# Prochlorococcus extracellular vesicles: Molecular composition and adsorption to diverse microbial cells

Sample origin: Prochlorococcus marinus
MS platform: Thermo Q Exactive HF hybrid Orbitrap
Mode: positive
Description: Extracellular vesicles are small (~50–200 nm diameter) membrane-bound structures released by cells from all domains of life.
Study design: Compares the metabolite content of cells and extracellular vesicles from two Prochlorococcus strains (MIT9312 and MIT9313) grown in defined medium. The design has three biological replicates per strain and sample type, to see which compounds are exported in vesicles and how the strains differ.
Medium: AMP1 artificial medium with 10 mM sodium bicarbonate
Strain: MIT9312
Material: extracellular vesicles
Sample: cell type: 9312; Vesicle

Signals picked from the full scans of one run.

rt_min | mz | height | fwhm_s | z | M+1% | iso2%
14.47 | 225.196 | 4.3e4 | 39 | - | - | -
14.47 | 190.957 | 4.3e4 | 31 | - | - | -
14.48 | 218.930 | 2.2e5 | 165 | - | - | -
14.48 | 754.728 | 7.2e4 | 52 | - | - | -
14.48 | 155.118 | 4.6e4 | 77 | - | - | -
14.48 | 697.801 | 4.4e4 | 20 | - | - | -
14.48 | 188.093 | 4.4e4 | 24 | - | - | -
14.50 | 88.113 | 1.0e5 | 25 | - | - | -
14.50 | 527.995 | 4.7e4 | 43 | - | - | -
14.50 | 220.169 | 4.6e4 | 14 | - | - | -
14.51 | 528.839 | 2.6e5 | 146 | - | - | -
14.51 | 392.914 | 2.0e5 | 80 | - | - | -
14.51 | 94.546 | 1.5e5 | 16 | - | - | -
14.51 | 514.860 | 9.6e4 | 92 | - | - | -
14.51 | 460.824 | 5.1e4 | 51 | - | - | -
14.53 | 471.888 | 9.3e4 | 63 | - | - | -
14.56 | 126.077 | 6.3e4 | 10 | - | - | -
14.56 | 332.933 | 4.7e4 | 113 | - | - | -
14.58 | 96.081 | 4.6e4 | 14 | - | - | -
14.59 | 160.133 | 4.8e4 | 30 | - | - | -
14.61 | 318.904 | 1.4e5 | 135 | - | - | -
14.61 | 360.937 | 8.5e4 | 113 | - | - | -
14.61 | 148.108 | 7.8e4 | 33 | - | - | -
14.61 | 418.886 | 7.4e4 | 98 | - | - | -
14.61 | 776.713 | 5.6e4 | 28 | - | - | -
14.61 | 515.838 | 5.5e4 | 9 | - | - | -
14.62 | 430.862 | 6.5e5 | 167 | - | - | -
14.62 | 119.082 | 6.0e5 | 7 | - | - | -
14.62 | 611.839 | 5.3e4 | 74 | - | - | -
14.62 | 90.055 | 4.3e4 | 37 | - | - | -
14.65 | 381.913 | 1.3e5 | 197 | - | - | -
14.65 | 283.974 | 5.9e4 | 103 | - | - | -
14.67 | 126.077 | 5.8e4 | 16 | - | - | -
14.69 | 475.937 | 7.7e4 | 73 | - | - | -
14.69 | 537.830 | 5.5e4 | 118 | 3 | 67 | -
14.70 | 422.927 | 3.2e5 | 233 | - | - | -
14.70 | 339.345 | 6.3e4 | 141 | - | - | -
14.72 | 730.790 | 7.9e4 | 229 | - | - | -
14.72 | 113.060 | 5.2e4 | 41 | - | - | -
14.72 | 194.104 | 4.9e4 | 92 | - | - | -
14.73 | 260.958 | 1.2e5 | 180 | - | - | -
14.73 | 377.960 | 1.1e5 | 126 | - | - | -
14.76 | 277.967 | 2.0e5 | 167 | - | - | -
14.76 | 129.070 | 4.8e4 | 12 | - | - | -
14.78 | 479.878 | 3.8e5 | 219 | - | - | -
14.78 | 338.890 | 6.6e4 | 111 | - | - | -
14.79 | 478.881 | 3.6e5 | 218 | - | - | -
14.79 | 163.978 | 7.1e4 | 213 | - | - | -
14.81 | 261.954 | 1.5e5 | 161 | - | - | -
14.82 | 423.929 | 6.5e4 | 105 | - | - | -
14.84 | 259.255 | 5.0e4 | 91 | - | - | -
14.86 | 94.546 | 1.7e5 | 20 | - | - | -
14.87 | 119.082 | 6.2e5 | 5 | - | - | -
14.87 | 105.074 | 5.4e4 | 46 | - | - | -
14.87 | 190.957 | 4.3e4 | 40 | - | - | -
14.89 | 223.015 | 1.8e5 | 230 | - | - | -
14.90 | 480.880 | 6.8e4 | 173 | - | - | -
14.90 | 162.981 | 5.5e4 | 195 | - | - | -
14.93 | 146.092 | 4.5e4 | 81 | - | - | -
14.95 | 421.931 | 3.3e5 | 233 | - | - | -
14.95 | 279.983 | 5.7e4 | 137 | - | - | -
15.03 | 94.546 | 1.5e5 | 20 | - | - | -
15.03 | 142.086 | 4.5e4 | 13 | - | - | -
15.12 | 85.051 | 4.7e4 | 80 | - | - | -
15.12 | 775.728 | 4.5e4 | 30 | - | - | -
15.14 | 113.046 | 4.5e4 | 72 | - | - | -
15.15 | 164.093 | 7.1e4 | 169 | - | - | -
15.15 | 144.113 | 4.4e4 | 44 | - | - | -
15.15 | 153.113 | 4.2e4 | 6 | - | - | -
15.17 | 126.091 | 4.4e4 | 18 | - | - | -
15.18 | 90.055 | 4.5e4 | 48 | - | - | -
15.20 | 160.133 | 4.7e4 | 34 | - | - | -
15.20 | 228.020 | 4.4e4 | 31 | - | - | -
15.21 | 240.925 | 5.1e4 | 120 | - | - | -
15.21 | 176.071 | 4.5e4 | 77 | - | - | -
15.23 | 264.041 | 5.5e4 | 172 | - | - | -
15.23 | 216.086 | 4.3e4 | 25 | - | - | -
15.24 | 806.791 | 4.4e4 | 13 | - | - | -
15.26 | 104.107 | 4.3e4 | 16 | - | - | -
15.31 | 94.546 | 1.4e5 | 21 | - | - | -
15.31 | 401.898 | 5.1e4 | 17 | - | - | -
15.31 | 142.123 | 4.7e4 | 29 | - | - | -
15.34 | 576.786 | 6.2e4 | 130 | - | - | -
15.39 | 128.071 | 4.8e4 | 141 | - | - | -
15.39 | 87.069 | 4.5e4 | 6 | - | - | -
15.40 | 169.108 | 4.4e4 | 23 | - | - | -
15.42 | 139.098 | 3.0e5 | 59 | - | - | -
15.43 | 128.118 | 2.0e5 | 65 | - | - | -
15.43 | 113.060 | 4.9e4 | 47 | - | - | -
15.46 | 317.965 | 6.4e4 | 203 | - | - | -
15.48 | 100.040 | 4.3e4 | 33 | - | - | -
15.49 | 162.103 | 4.7e4 | 36 | - | - | -
15.53 | 114.055 | 4.9e4 | 66 | - | - | -
15.54 | 324.963 | 4.6e4 | 76 | - | - | -
15.54 | 188.093 | 4.4e4 | 50 | - | - | -
15.56 | 226.022 | 2.5e5 | 244 | - | - | -
15.56 | 527.995 | 4.3e4 | 35 | - | - | -
15.57 | 236.995 | 8.8e4 | 148 | - | - | -
15.57 | 494.859 | 4.5e4 | 16 | - | - | -
15.59 | 263.045 | 4.3e4 | 36 | - | - | -
15.60 | 228.020 | 4.2e4 | 56 | - | - | -
15.62 | 222.018 | 1.5e5 | 195 | - | - | -
15.62 | 153.102 | 4.6e4 | 48 | - | - | -
15.62 | 495.856 | 4.4e4 | 25 | - | - | -
15.65 | 87.068 | 5.3e4 | 15 | - | - | -
15.65 | 179.991 | 4.3e4 | 145 | - | - | -
15.68 | 94.546 | 1.7e5 | 22 | - | - | -
15.73 | 107.061 | 4.7e4 | 21 | - | - | -
15.76 | 87.069 | 6.3e4 | 18 | - | - | -
15.81 | 342.961 | 7.7e4 | 90 | - | - | -
15.81 | 115.060 | 6.7e4 | 89 | - | - | -
15.82 | 94.546 | 1.6e5 | 16 | - | - | -
15.85 | 828.764 | 9.0e4 | 158 | - | - | -
15.85 | 142.119 | 4.9e4 | 5 | - | - | -
15.87 | 161.980 | 4.1e5 | 239 | - | - | -
15.88 | 367.094 | 3.1e5 | 33 | - | - | -
15.88 | 309.041 | 1.4e5 | 53 | - | - | -
15.88 | 697.802 | 5.2e4 | 14 | - | - | -
15.90 | 262.044 | 2.9e5 | 227 | - | - | -
15.90 | 246.037 | 1.1e5 | 222 | - | - | -
15.90 | 184.996 | 5.9e4 | 22 | - | - | -
15.96 | 587.453 | 4.4e4 | 93 | - | - | -
15.96 | 354.337 | 4.3e4 | 12 | - | - | -
15.98 | 261.014 | 8.1e4 | 136 | - | - | -
15.98 | 181.014 | 7.6e4 | 23 | - | - | -
15.99 | 205.011 | 1.4e5 | 239 | - | - | -
15.99 | 220.033 | 7.1e4 | 159 | - | - | -
16.09 | 112.062 | 6.5e4 | 32 | - | - | -
16.09 | 139.988 | 4.7e4 | 14 | - | - | -
16.10 | 519.836 | 5.6e4 | 35 | - | - | -
16.10 | 158.096 | 5.4e4 | 163 | - | - | -
16.10 | 180.159 | 4.8e4 | 32 | - | - | -
16.10 | 313.996 | 4.7e4 | 17 | - | - | -
16.15 | 142.123 | 4.6e4 | 16 | - | - | -
16.16 | 187.098 | 4.6e4 | 18 | - | - | -
16.18 | 153.102 | 4.3e4 | 17 | - | - | -
16.18 | 242.223 | 4.2e4 | 33 | - | - | -
16.20 | 216.085 | 5.4e4 | 36 | - | - | -
16.20 | 144.081 | 5.0e4 | 12 | - | - | -
16.21 | 127.098 | 5.4e5 | 49 | - | - | -
16.21 | 167.154 | 4.5e4 | 24 | - | - | -
16.23 | 189.113 | 4.3e4 | 8 | - | - | -
16.29 | 155.118 | 4.7e4 | 119 | - | - | -
16.29 | 152.039 | 4.4e4 | 42 | - | - | -
16.30 | 401.898 | 5.2e4 | 13 | - | - | -
16.32 | 198.185 | 7.2e4 | 133 | - | - | -
16.34 | 323.967 | 5.0e4 | 112 | - | - | -
16.35 | 121.076 | 8.8e4 | 109 | - | - | -
16.37 | 752.753 | 2.0e5 | 149 | - | - | -
16.37 | 165.077 | 6.8e4 | 195 | - | - | -
16.38 | 177.958 | 6.2e4 | 172 | - | - | -
16.38 | 222.012 | 6.2e4 | 162 | - | - | -
16.38 | 313.143 | 4.6e4 | 49 | - | - | -
16.40 | 556.812 | 3.2e5 | 174 | - | - | -
16.40 | 493.858 | 2.1e5 | 184 | - | - | -
16.40 | 458.850 | 1.4e5 | 167 | - | - | -
16.40 | 452.843 | 1.1e5 | 170 | - | - | -
16.40 | 147.088 | 1.1e5 | 39 | - | - | -
16.40 | 167.061 | 4.8e4 | 65 | - | - | -
16.41 | 245.201 | 5.6e4 | 31 | - | - | -
16.41 | 177.077 | 4.4e4 | 54 | - | - | -
16.44 | 208.133 | 4.5e4 | 35 | - | - | -
16.48 | 304.175 | 9.3e4 | 64 | - | - | -
16.51 | 210.058 | 6.6e4 | 81 | - | - | -
16.52 | 850.732 | 7.6e4 | 101 | - | - | -
16.52 | 632.819 | 6.3e4 | 7 | - | - | -
16.54 | 753.755 | 8.6e4 | 109 | - | - | -
16.54 | 160.133 | 4.8e4 | 106 | - | - | -
16.55 | 157.108 | 7.7e4 | 51 | - | - | -
16.55 | 866.710 | 4.8e4 | 13 | - | - | -
16.57 | 391.094 | 6.5e4 | 62 | - | - | -
16.57 | 156.113 | 5.1e4 | 33 | - | - | -
16.57 | 84.045 | 5.1e4 | 81 | - | - | -
16.57 | 115.123 | 4.3e4 | 13 | - | - | -
16.59 | 119.090 | 3.6e5 | 751 | - | - | -
16.59 | 87.092 | 2.7e5 | 11 | - | - | -
16.59 | 89.035 | 4.9e4 | 46 | - | - | -
16.59 | 245.186 | 4.9e4 | 51 | - | - | -
16.62 | 113.060 | 4.7e4 | 73 | - | - | -
16.63 | 353.936 | 7.7e4 | 35 | - | - | -
16.63 | 655.778 | 7.2e4 | 86 | - | - | -
16.63 | 187.098 | 4.7e4 | 83 | - | - | -
16.65 | 124.076 | 5.0e4 | 42 | - | - | -
16.65 | 162.103 | 4.4e4 | 27 | - | - | -
16.66 | 754.754 | 1.1e5 | 83 | - | - | -
16.66 | 695.804 | 8.9e4 | 148 | - | - | -
16.66 | 648.785 | 8.1e4 | 103 | - | - | -
16.66 | 241.155 | 5.5e4 | 54 | - | - | -
16.66 | 873.703 | 4.9e4 | 30 | - | - | -
16.66 | 437.909 | 4.6e4 | 55 | - | - | -
16.68 | 219.988 | 5.8e4 | 128 | - | - | -
16.68 | 272.970 | 4.3e4 | 32 | - | - | -
16.69 | 165.077 | 6.4e4 | 9 | - | - | -
16.71 | 119.082 | 5.8e5 | 7 | - | - | -
16.71 | 550.807 | 1.7e5 | 178 | - | - | -
16.73 | 774.730 | 1.4e5 | 85 | - | - | -
16.73 | 120.102 | 9.0e4 | 328 | - | - | -
16.73 | 872.704 | 8.5e4 | 79 | - | - | -
16.73 | 557.813 | 8.4e4 | 164 | - | - | -
16.73 | 133.076 | 5.1e4 | 137 | - | - | -
16.76 | 188.093 | 5.1e4 | 283 | - | - | -
16.79 | 558.811 | 1.2e5 | 151 | - | - | -
16.79 | 126.078 | 7.1e4 | 240 | - | - | -
16.79 | 251.991 | 5.1e4 | 51 | - | - | -
16.79 | 99.069 | 5.1e4 | 7 | - | - | -
16.79 | 169.108 | 4.7e4 | 56 | - | - | -
16.80 | 768.733 | 8.5e4 | 64 | - | - | -
16.83 | 776.726 | 9.0e4 | 39 | - | - | -
16.85 | 499.862 | 2.7e5 | 189 | - | - | -
16.85 | 587.453 | 4.7e4 | 69 | - | - | -
16.85 | 719.771 | 4.4e4 | 32 | - | - | -
16.85 | 190.050 | 4.4e4 | 44 | - | - | -
16.85 | 894.681 | 4.3e4 | 26 | - | - | -
16.87 | 312.040 | 3.7e5 | 63 | - | - | -
16.87 | 572.789 | 7.5e4 | 65 | - | - | -
16.87 | 790.706 | 7.2e4 | 70 | - | - | -
16.87 | 271.282 | 5.3e4 | 128 | - | - | -
16.87 | 245.186 | 5.0e4 | 109 | - | - | -
16.87 | 93.022 | 4.3e4 | 110 | - | - | -
16.88 | 676.766 | 1.0e5 | 88 | - | - | -
16.88 | 656.775 | 9.0e4 | 64 | - | - | -
16.88 | 670.762 | 6.1e4 | 53 | - | - | -
16.90 | 597.827 | 2.0e5 | 74 | - | - | -
16.90 | 501.860 | 8.8e4 | 67 | - | - | -
16.90 | 775.729 | 7.3e4 | 62 | - | - | -
16.91 | 654.780 | 1.7e5 | 157 | - | - | -
16.91 | 796.711 | 7.5e4 | 63 | - | - | -
16.91 | 874.701 | 5.9e4 | 66 | - | - | -
16.91 | 632.812 | 4.5e4 | 11 | - | - | -
16.93 | 500.863 | 8.3e4 | 59 | - | - | -
16.93 | 711.781 | 7.0e4 | 52 | - | - | -
16.93 | 697.801 | 5.1e4 | 8 | - | - | -
16.93 | 324.963 | 4.7e4 | 18 | - | - | -
16.94 | 108.056 | 1.9e5 | 419 | - | - | -
16.94 | 599.825 | 9.7e4 | 38 | - | - | -
16.94 | 598.827 | 8.9e4 | 44 | - | - | -
16.94 | 678.759 | 5.2e4 | 28 | - | - | -
16.96 | 436.907 | 2.3e5 | 199 | - | - | -
16.96 | 717.774 | 6.1e4 | 45 | - | - | -
16.98 | 812.684 | 4.2e4 | 26 | - | - | -
16.99 | 236.128 | 4.3e4 | 10 | - | - | -
16.99 | 153.066 | 4.3e4 | 21 | - | - | -
17.02 | 251.991 | 4.7e4 | 13 | - | - | -
17.04 | 540.876 | 1.3e5 | 39 | - | - | -
17.04 | 613.804 | 7.6e4 | 32 | - | - | -
17.05 | 142.119 | 5.8e4 | 45 | - | - | -
17.07 | 165.064 | 2.3e5 | 7 | - | - | -
17.07 | 619.808 | 7.8e4 | 35 | - | - | -
17.07 | 542.875 | 6.4e4 | 49 | - | - | -
17.07 | 578.794 | 5.6e4 | 76 | - | - | -
17.09 | 384.953 | 3.9e5 | 439 | 1 | 31 | -
17.10 | 126.041 | 7.8e4 | 201 | - | - | -
17.13 | 444.910 | 5.6e4 | 45 | - | - | -
17.13 | 506.898 | 4.8e4 | 40 | - | - | -
17.13 | 142.123 | 4.6e4 | 29 | - | - | -
17.15 | 541.877 | 6.4e4 | 35 | - | - | -
17.15 | 624.846 | 4.3e4 | 14 | - | - | -
17.16 | 166.046 | 1.2e5 | 232 | - | - | -
17.16 | 341.964 | 7.9e4 | 190 | - | - | -
17.16 | 241.155 | 4.5e4 | 36 | - | - | -
17.18 | 209.052 | 5.3e4 | 214 | - | - | -
17.20 | 323.967 | 4.9e4 | 65 | - | - | -
17.20 | 443.913 | 4.6e4 | 50 | - | - | -
17.20 | 505.901 | 4.6e4 | 36 | - | - | -
17.21 | 340.963 | 2.6e5 | 245 | - | - | -
17.24 | 386.950 | 1.1e5 | 433 | - | - | -
17.24 | 556.853 | 7.4e4 | 54 | - | - | -
17.24 | 483.926 | 5.6e4 | 76 | - | - | -
17.24 | 521.845 | 4.6e4 | 16 | - | - | -
17.24 | 141.014 | 4.5e4 | 188 | - | - | -
17.26 | 350.974 | 1.1e5 | 278 | - | - | -
17.26 | 476.888 | 5.9e4 | 57 | - | - | -
17.27 | 194.059 | 1.8e5 | 380 | - | - | -
17.27 | 184.075 | 1.4e5 | 384 | - | - | -
17.27 | 189.062 | 9.6e4 | 162 | - | - | -
17.27 | 464.894 | 4.6e4 | 89 | - | - | -
17.29 | 504.900 | 1.0e5 | 58 | - | - | -
17.29 | 470.922 | 4.7e4 | 34 | - | - | -
17.29 | 202.040 | 4.3e4 | 46 | - | - | -
17.30 | 124.044 | 4.5e5 | 426 | - | - | -
17.30 | 468.923 | 1.0e5 | 185 | - | - | -
17.30 | 124.038 | 7.4e4 | 282 | - | - | -
17.32 | 193.002 | 5.1e4 | 23 | - | - | -
17.34 | 207.018 | 5.9e4 | 39 | - | - | -
17.34 | 363.946 | 4.4e4 | 39 | - | - | -
17.34 | 588.869 | 4.4e4 | 28 | - | - | -
17.35 | 193.063 | 1.5e5 | 294 | - | - | -
17.35 | 223.033 | 6.6e4 | 337 | - | - | -
17.35 | 280.984 | 4.7e4 | 52 | - | - | -
17.37 | 138.027 | 1.1e5 | 295 | - | - | -
17.37 | 125.045 | 9.2e4 | 288 | - | - | -
17.38 | 165.064 | 2.2e5 | 13 | - | - | -
17.40 | 179.054 | 5.0e5 | 402 | - | - | -
17.40 | 167.068 | 3.4e5 | 368 | - | - | -
17.40 | 429.983 | 6.3e4 | 164 | - | - | -
17.40 | 328.978 | 5.9e4 | 35 | - | - | -
17.40 | 140.004 | 5.4e4 | 164 | - | - | -
17.41 | 166.071 | 3.3e5 | 391 | - | - | -
17.41 | 193.057 | 1.2e5 | 302 | - | - | -
17.41 | 115.060 | 5.8e4 | 8 | - | - | -
17.41 | 193.065 | 5.1e4 | 12 | - | - | -
17.41 | 139.050 | 4.2e4 | 22 | - | - | -
17.43 | 183.028 | 3.5e5 | 185 | - | - | -
17.43 | 183.078 | 1.0e5 | 394 | - | - | -
17.43 | 142.054 | 8.8e4 | 339 | - | - | -
17.45 | 82.014 | 3.3e5 | 425 | - | - | -
17.45 | 186.961 | 6.6e4 | 323 | - | - | -
17.46 | 227.018 | 1.1e5 | 166 | - | - | -
17.46 | 537.166 | 5.9e4 | 310 | - | - | -
17.46 | 385.993 | 4.8e4 | 35 | - | - | -
17.46 | 343.005 | 4.3e4 | 30 | - | - | -
17.48 | 200.042 | 2.7e5 | 214 | - | - | -
17.48 | 269.010 | 2.1e5 | 191 | 1 | 28 | -
17.48 | 223.021 | 6.3e4 | 177 | - | - | -
17.48 | 305.988 | 4.4e4 | 40 | - | - | -
17.49 | 314.997 | 1.2e5 | 183 | - | - | -
17.51 | 167.062 | 6.3e4 | 272 | - | - | -
17.52 | 84.012 | 5.5e4 | 351 | - | - | -
17.52 | 166.082 | 5.0e4 | 11 | - | - | -
17.52 | 469.924 | 4.5e4 | 38 | - | - | -
17.54 | 446.915 | 4.2e4 | 10 | - | - | -
17.56 | 313.000 | 4.0e5 | 212 | - | - | -
17.56 | 348.977 | 3.9e5 | 321 | - | - | -
17.56 | 201.039 | 3.1e5 | 192 | - | - | -
17.56 | 140.015 | 5.3e4 | 172 | - | - | -
17.56 | 222.057 | 4.8e4 | 140 | - | - | -
17.57 | 225.021 | 3.8e5 | 212 | - | - | -
17.57 | 262.995 | 2.2e5 | 281 | - | - | -
17.57 | 257.933 | 1.7e5 | 11 | - | - | -
17.57 | 304.987 | 1.4e5 | 321 | - | - | -
17.57 | 342.004 | 1.0e5 | 150 | - | - | -
17.57 | 223.987 | 4.3e4 | 17 | - | - | -
17.59 | 143.048 | 3.1e5 | 413 | - | - | -
17.59 | 454.929 | 5.9e4 | 30 | - | - | -
17.59 | 144.081 | 5.6e4 | 19 | - | - | -
17.59 | 448.950 | 4.3e4 | 18 | - | - | -
17.60 | 318.112 | 1.4e5 | 31 | - | - | -
17.60 | 314.002 | 1.2e5 | 150 | - | - | -
17.60 | 183.073 | 8.6e4 | 187 | - | - | -
17.60 | 271.008 | 7.0e4 | 92 | - | - | -
17.62 | 169.046 | 9.3e4 | 401 | - | - | -
17.62 | 158.027 | 4.3e4 | 29 | - | - | -
17.63 | 152.039 | 5.5e4 | 350 | - | - | -
17.65 | 86.084 | 5.1e4 | 9 | - | - | -
17.67 | 437.997 | 4.4e4 | 27 | - | - | -
17.68 | 114.103 | 5.0e5 | 4 | - | - | -
17.68 | 153.113 | 2.1e5 | 8 | - | - | -
17.68 | 169.108 | 1.9e5 | 4 | - | - | -
17.68 | 113.108 | 1.9e5 | 4 | - | - | -
17.68 | 156.113 | 1.8e5 | 6 | - | - | -
17.68 | 184.108 | 1.8e5 | 4 | - | - | -
17.68 | 152.036 | 1.6e5 | 389 | - | - | -
17.68 | 112.076 | 8.4e4 | 134 | - | - | -
17.68 | 104.090 | 6.1e4 | 10 | - | - | -
17.68 | 225.196 | 5.2e4 | 18 | - | - | -
17.71 | 181.052 | 5.8e4 | 324 | - | - | -
17.71 | 158.096 | 4.8e4 | 24 | - | - | -
17.71 | 207.073 | 4.7e4 | 286 | - | - | -
17.71 | 107.061 | 4.7e4 | 137 | - | - | -
17.73 | 165.064 | 2.0e5 | 38 | - | - | -
17.74 | 100.025 | 6.1e4 | 397 | - | - | -
17.78 | 354.337 | 6.3e5 | 9 | - | - | -
17.78 | 244.263 | 2.9e5 | 7 | - | - | -
17.78 | 276.196 | 2.8e5 | 8 | - | - | -
17.78 | 228.196 | 1.3e5 | 23 | - | - | -
17.78 | 336.326 | 1.1e5 | 8 | - | - | -
17.78 | 432.238 | 7.9e4 | 8 | - | - | -
17.78 | 415.211 | 7.2e4 | 24 | - | - | -
17.78 | 245.201 | 5.9e4 | 34 | - | - | -
17.78 | 83.015 | 5.8e4 | 210 | - | - | -
17.78 | 167.154 | 4.7e4 | 27 | - | - | -
17.79 | 153.113 | 6.6e5 | 4 | - | - | -
17.79 | 156.113 | 6.5e5 | 4 | - | - | -
17.79 | 128.118 | 6.5e5 | 4 | - | - | -
17.79 | 158.092 | 6.4e5 | 4 | - | - | -
17.79 | 157.108 | 6.4e5 | 4 | - | - | -
17.79 | 129.102 | 6.0e5 | 4 | - | - | -
17.79 | 143.082 | 5.7e5 | 4 | - | - | -
17.79 | 172.108 | 5.7e5 | 3 | - | - | -
17.79 | 100.051 | 5.6e5 | 334 | - | - | -
17.79 | 114.067 | 5.6e5 | 19 | - | - | -
17.79 | 170.092 | 5.5e5 | 4 | - | - | -
17.79 | 156.077 | 5.4e5 | 4 | - | - | -
17.79 | 184.108 | 5.3e5 | 4 | - | - | -
17.79 | 125.082 | 5.0e5 | 768 | - | - | -
17.79 | 89.072 | 4.7e5 | 4 | - | - | -
17.79 | 182.032 | 4.7e5 | 176 | - | - | -
17.79 | 137.082 | 4.7e5 | 427 | - | - | -
17.79 | 183.124 | 4.7e5 | 3 | - | - | -
17.79 | 155.093 | 4.4e5 | 4 | - | - | -
17.79 | 141.066 | 4.3e5 | 4 | - | - | -
17.79 | 151.098 | 4.3e5 | 7 | - | - | -
17.79 | 99.067 | 4.3e5 | 4 | - | - | -
17.79 | 186.124 | 4.0e5 | 3 | - | - | -
17.79 | 243.207 | 4.0e5 | 7 | - | - | -
17.79 | 150.103 | 3.9e5 | 4 | - | - | -
17.79 | 152.118 | 3.9e5 | 3 | - | - | -
17.79 | 129.066 | 3.8e5 | 4 | - | - | -
17.79 | 144.077 | 3.8e5 | 7 | - | - | -
17.79 | 166.097 | 3.7e5 | 7 | - | - | -
